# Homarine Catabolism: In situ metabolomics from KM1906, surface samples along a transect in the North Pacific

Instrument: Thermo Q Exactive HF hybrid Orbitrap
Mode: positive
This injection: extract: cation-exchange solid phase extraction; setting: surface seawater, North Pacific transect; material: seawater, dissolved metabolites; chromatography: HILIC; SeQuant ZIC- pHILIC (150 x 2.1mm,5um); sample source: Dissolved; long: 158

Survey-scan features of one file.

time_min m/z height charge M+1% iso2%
12.13 329.280 1.6e4 - - -
12.14 180.049 3.4e4 - - -
12.14 214.006 2.3e4 - - -
12.14 193.095 1.8e4 - - -
12.16 219.936 1.8e4 - - -
12.16 318.897 1.8e4 - - -
12.18 124.041 4.4e4 - - -
12.18 143.011 1.9e4 - - -
12.18 183.975 1.9e4 - - -
12.19 274.910 3.2e4 - - -
12.19 198.085 2.2e4 - - -
12.19 142.948 1.9e4 - - -
12.19 113.071 1.8e4 - - -
12.19 212.936 1.7e4 - - -
12.21 96.958 1.0e5 - - -
12.21 176.103 3.4e4 - - -
12.21 184.920 1.6e4 - - -
12.22 125.038 4.6e4 - - -
12.22 298.909 2.8e4 - - -
12.24 422.870 2.8e4 - - -
12.24 179.011 2.7e4 - - -
12.24 322.867 1.8e4 - - -
12.24 126.053 1.7e4 - - -
12.24 250.892 1.7e4 - - -
12.27 162.053 3.8e4 - - -
12.27 159.077 2.2e4 - - -
12.27 457.880 2.0e4 - - -
12.27 234.134 1.9e4 - - -
12.27 318.939 1.7e4 - - -
12.29 158.986 1.6e4 - - -
12.30 140.126 1.6e4 - - -
12.32 199.991 1.9e4 - - -
12.35 134.045 5.0e4 - - -
12.35 128.082 1.8e4 - - -
12.36 178.009 2.7e4 - - -
12.38 202.082 1.8e4 - - -
12.38 256.166 1.6e4 - - -
12.38 413.052 1.6e4 - - -
12.40 411.057 1.9e4 - - -
12.41 439.108 1.9e4 - - -
12.41 567.093 1.7e4 - - -
12.43 189.060 3.4e4 - - -
12.43 142.038 2.0e4 - - -
12.43 481.121 1.7e4 - - -
12.43 128.144 1.7e4 - - -
12.43 82.014 1.6e4 - - -
12.44 629.093 3.5e4 - - -
12.44 378.150 3.0e4 - - -
12.46 375.140 4.4e4 - - -
12.46 460.125 4.1e4 - - -
12.46 495.117 3.7e4 - - -
12.46 89.042 2.8e4 - - -
12.46 499.076 2.1e4 - - -
12.46 521.057 2.0e4 - - -
12.46 227.549 1.9e4 - - -
12.46 459.095 1.9e4 - - -
12.46 284.295 1.9e4 - - -
12.46 107.061 1.8e4 - - -
12.46 109.077 1.8e4 - - -
12.46 102.067 1.7e4 - - -
12.46 144.081 1.6e4 - - -
12.46 315.301 1.6e4 - - -
12.47 477.106 3.3e4 - - -
12.47 462.124 2.9e4 - - -
12.47 747.269 2.0e4 - - -
12.47 753.283 1.9e4 - - -
12.47 153.091 1.8e4 - - -
12.47 216.160 1.7e4 - - -
12.47 128.107 1.6e4 - - -
12.49 433.104 8.9e4 - - -
12.49 418.160 4.8e4 - - -
12.49 730.300 4.3e4 - - -
12.49 726.348 4.2e4 - - -
12.49 417.126 4.0e4 - - -
12.49 455.086 3.3e4 - - -
12.49 815.284 3.0e4 - - -
12.49 455.124 2.2e4 - - -
12.49 159.065 1.9e4 - - -
12.49 178.123 1.7e4 - - -
12.49 360.181 1.7e4 - - -
12.49 99.067 1.6e4 - - -
12.49 152.128 1.6e4 - - -
12.49 475.110 1.6e4 - - -
12.50 588.235 5.7e4 - - -
12.50 398.125 5.1e4 - - -
12.50 545.111 4.4e4 - - -
12.50 238.108 2.8e4 - - -
12.50 649.109 2.4e4 - - -
12.50 92.071 2.2e4 - - -
12.50 370.184 2.2e4 - - -
12.50 505.093 2.1e4 - - -
12.50 174.040 2.0e4 - - -
12.50 482.108 1.9e4 - - -
12.50 433.134 1.6e4 - - -
12.50 183.161 1.6e4 - - -
12.50 202.180 1.6e4 - - -
12.52 379.150 9.3e4 - - -
12.52 400.222 6.0e4 - - -
12.52 374.195 4.5e4 - - -
12.52 337.154 4.3e4 - - -
12.52 250.051 3.8e4 - - -
12.52 108.081 2.0e4 - - -
12.52 435.105 1.9e4 - - -
12.52 374.137 1.8e4 - - -
12.52 70.041 1.6e4 - - -
12.52 415.102 1.6e4 - - -
12.54 91.051 1.9e4 - - -
12.57 515.164 4.2e4 - - -
12.58 521.181 1.0e5 - - -
12.58 543.163 4.8e4 - - -
12.60 222.981 2.1e4 - - -
12.61 60.058 3.9e4 - - -
12.61 537.146 2.1e4 - - -
12.63 226.048 4.7e4 - - -
12.63 227.082 3.2e4 - - -
12.65 243.060 7.6e4 - - -
12.65 202.033 4.4e4 - - -
12.65 549.170 2.3e4 - - -
12.65 346.067 2.2e4 - - -
12.65 305.040 2.2e4 - - -
12.65 444.963 1.6e4 - - -
12.65 252.046 1.6e4 - - -
12.66 333.039 6.5e4 - - -
12.66 265.041 6.3e4 - - -
12.66 224.015 5.8e4 - - -
12.66 242.025 2.8e4 - - -
12.66 355.021 2.3e4 - - -
12.66 140.107 1.7e4 - - -
12.66 334.962 1.6e4 - - -
12.66 360.324 1.6e4 - - -
12.68 311.057 8.3e4 - - -
12.68 184.980 1.8e4 - - -
12.68 356.280 1.8e4 - - -
12.69 176.067 3.5e4 - - -
12.69 248.030 3.2e4 - - -
12.69 208.050 2.8e4 - - -
12.69 260.056 2.4e4 - - -
12.69 288.290 1.7e4 - - -
12.71 264.007 6.1e4 - - -
12.71 329.979 3.3e4 - - -
12.71 361.029 2.7e4 - - -
12.71 162.998 2.6e4 - - -
12.71 204.979 2.6e4 - - -
12.71 571.152 2.6e4 - - -
12.71 193.095 1.8e4 - - -
12.72 294.971 4.2e4 - - -
12.72 383.010 3.4e4 - - -
12.72 328.945 2.1e4 - - -
12.72 93.045 2.1e4 - - -
12.72 155.107 1.7e4 - - -
12.74 175.027 2.4e4 - - -
12.75 252.004 1.7e4 - - -
12.77 190.057 4.4e4 - - -
12.77 172.025 3.9e4 - - -
12.77 232.969 2.3e4 - - -
12.79 293.031 4.0e4 - - -
12.79 215.989 3.1e4 - - -
12.79 197.009 2.5e4 - - -
12.79 236.039 2.3e4 - - -
12.80 278.969 3.9e4 - - -
12.80 258.021 3.5e4 - - -
12.80 280.003 2.1e4 - - -
12.80 315.013 1.9e4 - - -
12.80 230.917 1.7e4 - - -
12.80 256.975 1.6e4 - - -
12.80 374.904 1.6e4 - - -
12.80 384.359 1.6e4 - - -
12.80 344.941 1.5e4 - - -
12.82 258.009 2.1e4 - - -
12.83 273.986 3.3e4 - - -
12.85 198.149 1.7e4 - - -
12.85 272.952 1.6e4 - - -
12.87 164.982 1.8e4 - - -
12.87 213.160 1.7e4 - - -
12.87 141.091 1.6e4 - - -
12.87 314.147 1.6e4 - - -
12.88 353.906 1.9e4 - - -
12.88 76.076 1.9e4 - - -
12.90 299.943 2.6e4 - - -
12.90 171.960 2.4e4 - - -
12.90 358.202 2.2e4 - - -
12.90 140.126 1.9e4 - - -
12.90 195.122 1.8e4 - - -
12.90 340.882 1.7e4 - - -
12.90 151.097 1.7e4 - - -
12.91 106.972 2.6e4 - - -
12.91 274.937 1.6e4 - - -
12.93 380.859 2.3e4 - - -
12.93 250.892 1.9e4 - - -
12.94 240.919 5.7e4 - - -
12.94 279.903 2.8e4 - - -
12.94 375.888 2.2e4 - - -
12.94 256.166 1.6e4 - - -
12.96 186.944 6.7e4 - - -
12.96 298.909 2.8e4 - - -
12.96 475.894 2.4e4 - - -
12.96 321.914 2.2e4 - - -
12.96 116.053 1.8e4 - - -
12.96 97.085 1.6e4 - - -
12.98 380.901 2.1e4 - - -
